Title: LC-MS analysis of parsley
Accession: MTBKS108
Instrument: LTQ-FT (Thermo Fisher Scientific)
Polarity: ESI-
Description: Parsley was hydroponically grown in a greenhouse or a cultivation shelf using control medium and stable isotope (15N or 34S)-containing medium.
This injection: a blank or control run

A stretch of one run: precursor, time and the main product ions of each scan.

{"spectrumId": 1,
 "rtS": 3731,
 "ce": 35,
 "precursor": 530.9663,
 "mz": [269.059,279.114,281.055,297.102,310.257,331.029,337.316,341.864,359.864,361.187,369.293,374.104,381.102,434.217,440.877,443.337,450.043,458.312,462.961,468.226,473.487,482.567,485.104,486.414,489.006,499.191,511.087,512.758],
 "RelativeIntensity": [21,17,94,18,48,65,38,19,15,16,45,17,64,48,17,23,20,87,19,19,20,14,55,45,17,15,80,100]}

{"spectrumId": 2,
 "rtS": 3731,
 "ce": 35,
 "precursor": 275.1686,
 "mz": [255.076,257.143,259.208],
 "RelativeIntensity": [2,100,2]}

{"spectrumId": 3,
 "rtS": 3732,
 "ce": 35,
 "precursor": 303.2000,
 "mz": [245.172,257.064,259.079,285.188],
 "RelativeIntensity": [1,3,3,100]}

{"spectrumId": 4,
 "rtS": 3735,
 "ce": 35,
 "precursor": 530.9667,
 "mz": [168.952,180.984,195.112,219.095,230.987,252.152,265.301,269.040,277.091,280.945,331.109,337.226,349.344,365.426,373.230,381.085,427.259,451.523,470.887,483.802,487.781,494.087,495.024,500.884,508.305,511.168,512.464,513.358],
 "RelativeIntensity": [11,21,13,31,15,31,29,30,14,100,48,11,11,20,19,35,32,28,17,27,11,17,19,15,26,25,45,36]}

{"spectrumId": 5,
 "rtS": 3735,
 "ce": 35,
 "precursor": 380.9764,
 "mz": [119.001,122.967,168.993,231.078,235.031,242.915,248.813,271.204,279.912,289.732,293.229,297.238,306.319,307.187,313.345,320.390,321.285,335.300,336.365,337.342,340.894,342.239,343.138,345.266,353.197,361.200,362.269,363.272],
 "RelativeIntensity": [13,4,10,9,5,6,14,4,21,12,5,6,13,9,8,14,20,8,29,54,5,8,4,5,10,31,100,47]}

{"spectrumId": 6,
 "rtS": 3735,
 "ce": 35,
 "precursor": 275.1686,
 "mz": [231.105,254.883,257.156,259.203],
 "RelativeIntensity": [3,2,100,3]}

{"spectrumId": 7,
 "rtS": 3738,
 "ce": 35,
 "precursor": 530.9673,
 "mz": [240.864,252.275,286.084,287.187,301.283,324.662,331.145,355.219,356.424,381.070,401.368,428.904,435.244,446.780,459.109,483.176,483.919,484.951,485.588,486.995,487.833,491.294,493.912,494.815,511.675,513.146,515.295,518.923],
 "RelativeIntensity": [17,18,28,15,31,24,100,20,18,63,30,16,41,18,25,20,23,67,29,34,32,25,62,16,95,93,22,25]}

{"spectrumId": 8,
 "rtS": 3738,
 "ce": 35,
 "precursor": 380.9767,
 "mz": [118.982,180.160,181.068,197.205,219.117,231.021,246.196,251.146,263.305,266.073,289.077,296.121,301.288,309.043,312.151,320.160,323.283,329.145,335.151,336.332,337.261,339.163,340.818,345.388,353.338,360.964,362.339,376.883],
 "RelativeIntensity": [13,15,12,15,10,17,9,9,9,9,10,22,24,13,11,9,14,11,84,46,86,9,15,26,11,13,100,12]}

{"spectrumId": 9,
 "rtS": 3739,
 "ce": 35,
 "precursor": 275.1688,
 "mz": [231.148,254.996,257.188,259.282],
 "RelativeIntensity": [4,3,100,2]}

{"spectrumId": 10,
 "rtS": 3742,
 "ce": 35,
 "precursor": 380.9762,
 "mz": [119.053,147.194,169.205,222.056,222.915,269.131,275.273,285.239,291.224,296.216,308.841,313.002,317.970,319.386,324.216,334.992,336.181,337.105,338.178,343.348,345.245,346.226,361.038,362.350],
 "RelativeIntensity": [13,11,17,22,5,7,9,5,12,8,30,19,34,10,22,8,33,44,8,7,34,5,7,100]}

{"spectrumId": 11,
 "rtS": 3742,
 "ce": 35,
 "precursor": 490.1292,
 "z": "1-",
 "mz": [283.235,315.380,332.227,346.186,359.367,360.836,393.406,400.141,423.933,443.270,444.172,446.377,452.031,454.210,469.389,470.545,471.526,472.141,474.938],
 "RelativeIntensity": [3,2,1,2,2,2,2,2,1,6,8,5,3,100,1,6,3,4,2]}

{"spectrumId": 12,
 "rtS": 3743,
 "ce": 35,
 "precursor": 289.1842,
 "mz": [245.281,271.191,273.142],
 "RelativeIntensity": [2,100,4]}

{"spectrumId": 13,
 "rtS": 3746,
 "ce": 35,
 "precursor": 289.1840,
 "mz": [175.170,245.015,271.148,273.204],
 "RelativeIntensity": [1,2,100,3]}

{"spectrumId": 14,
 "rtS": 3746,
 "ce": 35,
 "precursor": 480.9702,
 "mz": [169.003,219.131,220.865,244.828,281.049,313.346,321.130,330.823,333.064,336.933,361.104,364.182,377.030,399.123,419.307,420.493,425.319,433.129,434.187,435.407,436.135,437.092,438.144,444.339,445.040,449.477,461.041,463.064],
 "RelativeIntensity": [36,34,19,50,85,20,23,35,47,42,11,17,16,17,44,10,12,20,35,21,42,12,17,68,12,15,57,100]}

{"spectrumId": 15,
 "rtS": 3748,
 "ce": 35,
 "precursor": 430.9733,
 "mz": [155.033,165.921,168.955,230.953,231.924,248.278,261.984,265.220,280.729,301.136,309.112,327.246,329.001,356.653,357.415,362.098,363.077,368.080,378.140,383.817,385.056,387.388,392.194,393.290,394.260,395.245,412.385,413.186],
 "RelativeIntensity": [37,19,92,52,14,15,16,19,47,14,17,26,14,22,36,16,31,16,22,51,100,60,25,14,30,19,70,28]}

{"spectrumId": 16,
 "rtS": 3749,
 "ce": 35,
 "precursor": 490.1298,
 "mz": [201.056,219.013,227.139,317.380,332.980,343.028,354.997,361.327,412.179,416.869,427.927,444.322,445.173,446.003,452.143,453.723,454.324,466.489,469.420,470.235,471.724,472.388],
 "RelativeIntensity": [2,2,2,1,1,3,1,2,2,2,1,11,2,1,3,11,100,2,1,1,4,2]}

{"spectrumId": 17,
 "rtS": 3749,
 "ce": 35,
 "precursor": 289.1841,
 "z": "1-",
 "mz": [229.110,271.175,273.268],
 "RelativeIntensity": [1,100,3]}

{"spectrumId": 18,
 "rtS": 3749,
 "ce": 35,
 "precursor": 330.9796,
 "mz": [142.897,157.201,167.982,171.095,172.144,173.044,185.056,210.907,212.047,234.956,238.834,262.948,268.335,269.174,270.312,271.253,284.279,285.107,287.161,293.316,294.317,295.224,302.311,310.368,311.089,312.242,313.223,315.185],
 "RelativeIntensity": [2,5,3,30,25,3,3,3,10,5,2,5,2,6,2,3,7,3,3,4,20,7,2,7,4,40,100,8]}

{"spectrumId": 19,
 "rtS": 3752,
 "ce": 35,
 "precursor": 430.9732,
 "mz": [168.940,213.097,229.250,280.980,290.295,295.128,311.303,323.385,331.752,342.801,351.149,359.390,365.897,367.235,370.391,371.141,384.199,385.205,386.420,387.197,389.258,391.193,392.266,394.004,395.458,411.186,413.399,421.942],
 "RelativeIntensity": [36,44,20,100,22,21,20,19,18,29,26,21,21,28,26,48,41,38,46,18,16,20,25,50,29,50,73,28]}

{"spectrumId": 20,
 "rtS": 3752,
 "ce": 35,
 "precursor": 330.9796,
 "mz": [143.064,171.107,172.118,172.901,201.206,202.042,212.234,213.218,227.126,234.904,245.114,269.294,271.256,283.896,285.074,286.252,287.043,288.223,289.160,291.166,293.166,294.217,295.351,297.129,312.289,313.253,314.172,321.325],
 "RelativeIntensity": [2,31,41,5,6,5,3,2,2,10,3,13,4,2,12,2,8,3,1,3,3,27,8,8,25,100,2,2]}

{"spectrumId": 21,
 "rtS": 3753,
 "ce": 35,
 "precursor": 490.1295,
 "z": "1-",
 "mz": [160.964,203.838,293.035,343.173,373.293,377.395,382.207,396.020,406.204,409.297,413.473,424.017,429.413,430.527,431.445,445.364,446.214,448.347,454.305,456.225,472.106,473.319,474.309,481.468,483.076],
 "RelativeIntensity": [2,1,2,1,2,1,1,2,2,1,1,2,1,1,3,36,20,8,42,100,4,2,16,1,2]}

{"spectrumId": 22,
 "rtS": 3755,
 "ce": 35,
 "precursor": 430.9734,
 "mz": [162.933,169.126,180.867,190.220,230.985,243.243,261.323,272.303,280.996,282.040,299.914,311.964,317.302,342.103,345.866,347.418,369.138,370.407,384.365,385.288,386.361,387.252,392.189,394.195,403.026,412.253,412.855,414.860],
 "RelativeIntensity": [9,62,11,11,23,11,10,15,84,18,14,11,15,11,20,15,10,23,63,100,30,50,15,15,51,24,57,9]}

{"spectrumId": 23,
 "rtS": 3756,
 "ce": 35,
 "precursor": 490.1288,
 "mz": [254.241,277.896,283.343,392.088,393.133,397.464,400.216,410.157,426.038,427.086,429.281,439.269,444.222,446.164,452.246,454.183,471.346,472.409],
 "RelativeIntensity": [1,2,4,3,2,1,1,1,3,1,1,1,6,2,2,100,3,3]}

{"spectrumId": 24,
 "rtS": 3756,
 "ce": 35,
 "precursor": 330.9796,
 "mz": [127.083,140.151,171.059,172.097,173.090,192.954,202.053,203.035,213.139,217.259,229.088,232.188,234.860,243.072,250.210,267.280,269.286,271.299,284.263,285.174,286.954,293.161,294.281,295.337,297.123,311.002,312.242,313.269],
 "RelativeIntensity": [2,5,28,29,4,2,3,2,2,2,2,2,5,2,3,3,5,2,2,8,11,2,16,11,2,8,26,100]}

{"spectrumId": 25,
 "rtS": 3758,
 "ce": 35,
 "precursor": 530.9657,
 "mz": [168.908,254.104,255.165,256.152,269.184,278.076,281.079,309.960,331.083,332.182,381.064,384.700,394.939,419.320,435.211,440.843,469.176,471.527,484.707,485.348,487.240,490.202,494.058,495.131,500.394,511.154,512.589,522.334],
 "RelativeIntensity": [22,9,9,22,31,14,25,10,100,23,40,31,12,11,13,19,17,27,65,28,8,19,13,9,12,35,51,24]}

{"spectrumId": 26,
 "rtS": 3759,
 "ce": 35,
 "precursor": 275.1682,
 "mz": [231.072,255.086,257.180,257.976,259.212],
 "RelativeIntensity": [4,2,100,2,2]}

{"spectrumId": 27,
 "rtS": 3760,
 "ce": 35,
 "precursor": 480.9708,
 "mz": [169.068,219.134,245.295,273.952,281.125,285.248,295.193,320.182,328.741,330.931,344.938,367.241,393.150,397.001,410.998,412.883,415.104,434.008,435.093,436.253,436.936,443.326,444.327,452.959,460.207,460.816,462.278,463.191],
 "RelativeIntensity": [10,7,11,6,41,5,22,6,6,42,11,9,10,10,8,26,34,7,100,10,8,15,13,12,7,15,36,42]}

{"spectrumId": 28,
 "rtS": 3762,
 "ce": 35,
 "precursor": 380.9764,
 "mz": [118.936,127.989,225.212,226.918,231.142,235.274,237.238,255.166,268.170,285.154,286.892,299.147,301.287,303.711,309.254,313.143,317.008,319.003,323.113,324.939,334.176,337.025,340.931,345.178,346.346,361.215,362.377,363.351],
 "RelativeIntensity": [25,9,7,15,17,14,29,10,9,20,6,12,27,20,26,8,11,8,21,38,29,100,7,22,31,28,77,62]}

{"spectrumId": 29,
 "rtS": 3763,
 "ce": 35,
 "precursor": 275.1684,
 "mz": [230.977,255.227,257.153,259.293],
 "RelativeIntensity": [3,4,100,4]}

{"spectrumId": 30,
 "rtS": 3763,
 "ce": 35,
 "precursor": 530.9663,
 "mz": [201.935,221.017,243.295,278.853,281.148,319.203,330.791,367.281,380.787,400.992,413.358,433.057,435.101,440.320,455.028,457.300,460.121,464.021,479.768,486.459,487.196,492.050,495.022,497.262,507.567,511.154,512.308,512.988],
 "RelativeIntensity": [14,30,24,39,48,15,100,17,38,20,15,18,21,16,35,19,16,57,24,21,16,28,27,15,41,16,43,93]}

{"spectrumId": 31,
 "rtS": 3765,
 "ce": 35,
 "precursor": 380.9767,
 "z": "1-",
 "mz": [197.055,209.106,211.135,212.911,231.011,235.299,240.005,242.950,248.872,265.031,276.992,283.236,287.248,293.211,295.007,301.054,303.009,312.956,335.314,337.218,338.188,341.116,343.087,344.251,351.332,361.239,362.250,363.353],
 "RelativeIntensity": [7,13,11,9,20,8,6,10,18,17,8,17,7,24,8,25,8,13,10,86,8,26,11,7,7,13,100,57]}

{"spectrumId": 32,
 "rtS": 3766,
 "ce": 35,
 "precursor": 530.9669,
 "mz": [195.208,231.087,254.101,268.974,331.067,397.164,407.043,412.785,424.983,434.184,441.143,446.755,451.470,453.225,456.960,463.253,471.312,484.370,485.487,486.115,487.183,491.097,495.329,502.330,510.917,511.913,512.921,513.619],
 "RelativeIntensity": [11,12,21,13,100,11,10,8,21,16,24,11,8,9,18,8,20,10,9,10,24,16,10,18,22,20,46,57]}

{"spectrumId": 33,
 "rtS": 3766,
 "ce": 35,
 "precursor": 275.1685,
 "mz": [211.122,230.993,254.881,257.165,259.221],
 "RelativeIntensity": [1,2,3,100,1]}

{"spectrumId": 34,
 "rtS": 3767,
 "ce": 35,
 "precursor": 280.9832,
 "mz": [112.959,125.084,156.808,182.934,194.149,206.922,219.118,221.080,233.110,234.895,236.897,239.093,252.989,260.962,263.059,263.753,264.989,275.106,277.227],
 "RelativeIntensity": [2,4,4,4,4,2,2,5,3,5,78,2,4,6,100,3,85,2,1]}

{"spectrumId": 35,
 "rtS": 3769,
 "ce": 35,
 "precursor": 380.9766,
 "mz": [119.117,241.164,257.117,261.259,274.160,281.196,292.894,296.359,297.333,300.884,309.263,317.901,319.373,321.161,323.266,324.013,335.199,337.157,339.145,344.293,362.256,363.076,363.939,365.275],
 "RelativeIntensity": [10,5,10,20,4,4,7,6,5,7,6,4,4,15,7,10,19,13,4,12,100,51,11,9]}

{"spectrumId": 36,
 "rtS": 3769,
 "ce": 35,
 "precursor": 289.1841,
 "mz": [245.275,269.160,271.185,273.225],
 "RelativeIntensity": [2,1,100,3]}

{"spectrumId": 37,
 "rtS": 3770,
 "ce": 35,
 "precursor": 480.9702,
 "mz": [169.044,218.934,245.053,259.122,280.914,291.058,331.089,355.019,357.108,367.184,398.369,401.401,408.926,413.153,418.103,418.821,421.271,433.383,434.337,435.322,436.713,437.466,441.685,445.067,449.353,461.205,463.333,477.144],
 "RelativeIntensity": [38,7,11,7,100,10,49,6,12,17,14,10,14,13,7,8,22,15,45,53,27,18,5,27,10,19,9,7]}

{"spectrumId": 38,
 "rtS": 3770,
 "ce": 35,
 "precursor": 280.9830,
 "mz": [97.078,129.050,169.165,175.046,178.813,193.088,202.933,209.969,211.213,215.867,217.111,221.120,222.997,235.055,237.045,253.219,254.148,259.998,261.142,263.179,265.110,277.182],
 "RelativeIntensity": [5,1,2,2,4,4,3,2,2,3,2,2,2,16,47,4,3,2,2,55,100,2]}

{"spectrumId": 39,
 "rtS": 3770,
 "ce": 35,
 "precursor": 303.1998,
 "mz": [234.934,241.033,256.951,259.069,265.047,282.976,285.208,287.149],
 "RelativeIntensity": [1,1,1,1,1,2,100,3]}

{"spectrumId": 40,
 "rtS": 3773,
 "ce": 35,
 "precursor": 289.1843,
 "mz": [245.134,271.264,273.117],
 "RelativeIntensity": [2,100,3]}

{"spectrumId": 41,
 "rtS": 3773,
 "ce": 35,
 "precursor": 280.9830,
 "mz": [111.024,159.061,175.119,192.773,196.969,213.190,219.045,221.087,234.860,237.082,239.038,253.185,263.180,265.144,277.192],
 "RelativeIntensity": [5,2,5,4,3,3,3,2,2,64,1,5,82,100,2]}

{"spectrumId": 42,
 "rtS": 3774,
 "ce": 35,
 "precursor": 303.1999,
 "mz": [241.176,243.011,282.963,285.288,287.160],
 "RelativeIntensity": [3,1,1,100,4]}

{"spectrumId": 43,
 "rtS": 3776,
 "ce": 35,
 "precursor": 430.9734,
 "mz": [143.040,169.075,217.234,260.779,268.988,281.028,295.212,313.025,340.312,341.006,343.246,346.912,355.361,357.019,368.732,370.410,371.968,373.277,384.221,385.177,386.097,387.345,410.252,411.300,412.300,413.151,414.331,415.505],
 "RelativeIntensity": [11,47,8,13,17,100,18,12,7,16,10,7,30,40,9,19,13,50,9,76,28,65,12,11,26,24,18,9]}

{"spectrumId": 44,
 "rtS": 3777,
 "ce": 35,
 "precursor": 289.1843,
 "mz": [215.077,271.188,273.222],
 "RelativeIntensity": [1,100,2]}

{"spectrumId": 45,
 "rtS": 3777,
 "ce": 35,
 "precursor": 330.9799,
 "mz": [111.029,179.044,199.156,201.081,211.168,214.242,217.009,227.153,231.163,234.937,237.221,254.994,269.305,273.177,282.957,285.051,286.344,287.286,288.226,294.017,295.205,297.318,302.346,303.297,311.215,313.143,313.762],
 "RelativeIntensity": [2,1,1,2,3,1,1,2,2,6,2,1,7,3,3,10,2,7,2,1,9,1,4,1,4,100,1]}

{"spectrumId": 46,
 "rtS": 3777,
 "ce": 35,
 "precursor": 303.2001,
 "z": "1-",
 "mz": [259.117,282.972,285.222,287.316],
 "RelativeIntensity": [2,1,100,2]}

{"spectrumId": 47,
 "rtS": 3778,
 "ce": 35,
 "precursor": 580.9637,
 "mz": [280.756,318.981,335.192,345.377,381.059,420.355,431.033,444.200,460.452,480.915,483.412,484.330,485.085,500.982,509.563,520.159,523.304,531.372,534.215,535.523,536.125,537.126,542.265,543.321,553.583,558.604,562.084,562.922],
 "RelativeIntensity": [38,13,86,15,82,18,22,20,40,13,20,20,41,19,69,32,69,24,33,100,56,77,41,85,23,87,16,18]}

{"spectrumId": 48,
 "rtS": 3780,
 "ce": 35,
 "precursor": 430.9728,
 "mz": [169.094,200.970,225.200,231.067,245.182,260.213,281.100,287.121,289.072,315.256,324.297,357.036,369.194,370.301,371.210,372.261,384.104,385.171,386.276,387.178,392.292,394.110,395.006,403.180,412.475,413.337,414.311,415.029],
 "RelativeIntensity": [28,9,18,10,9,6,42,21,17,29,6,17,13,13,17,34,8,60,42,64,14,31,16,9,41,100,15,12]}

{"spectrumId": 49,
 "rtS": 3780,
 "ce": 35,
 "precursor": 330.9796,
 "mz": [160.026,171.029,174.120,199.155,220.911,228.078,235.042,241.227,251.307,255.102,257.064,261.780,269.114,270.816,276.249,284.996,285.976,287.066,295.337,296.119,297.346,299.721,302.106,303.213,313.359,315.292,315.911],
 "RelativeIntensity": [2,3,1,3,2,2,8,4,2,1,2,2,7,1,1,4,1,5,17,1,2,1,2,5,100,2,1]}

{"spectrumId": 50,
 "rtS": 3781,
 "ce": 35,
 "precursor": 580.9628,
 "mz": [267.079,277.209,281.205,313.044,331.001,367.255,373.349,381.321,415.348,457.434,465.345,485.233,492.526,495.813,504.468,512.404,513.396,517.053,520.490,523.098,534.259,535.679,541.841,544.762,551.359,559.881,562.081,563.203],
 "RelativeIntensity": [25,20,24,12,69,16,12,16,18,22,21,38,16,17,20,32,24,44,39,13,30,27,13,34,19,58,100,29]}

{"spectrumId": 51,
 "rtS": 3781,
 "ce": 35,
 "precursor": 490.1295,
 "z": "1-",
 "mz": [200.954,291.326,318.234,343.073,346.270,360.119,374.217,377.703,391.344,394.236,406.975,418.167,430.441,432.444,443.429,444.341,445.321,447.456,448.366,452.194,454.303,458.708,462.980,472.363,473.288,474.169],
 "RelativeIntensity": [1,2,1,2,2,3,2,2,2,1,1,2,2,2,5,8,1,1,2,1,100,2,2,2,2,1]}
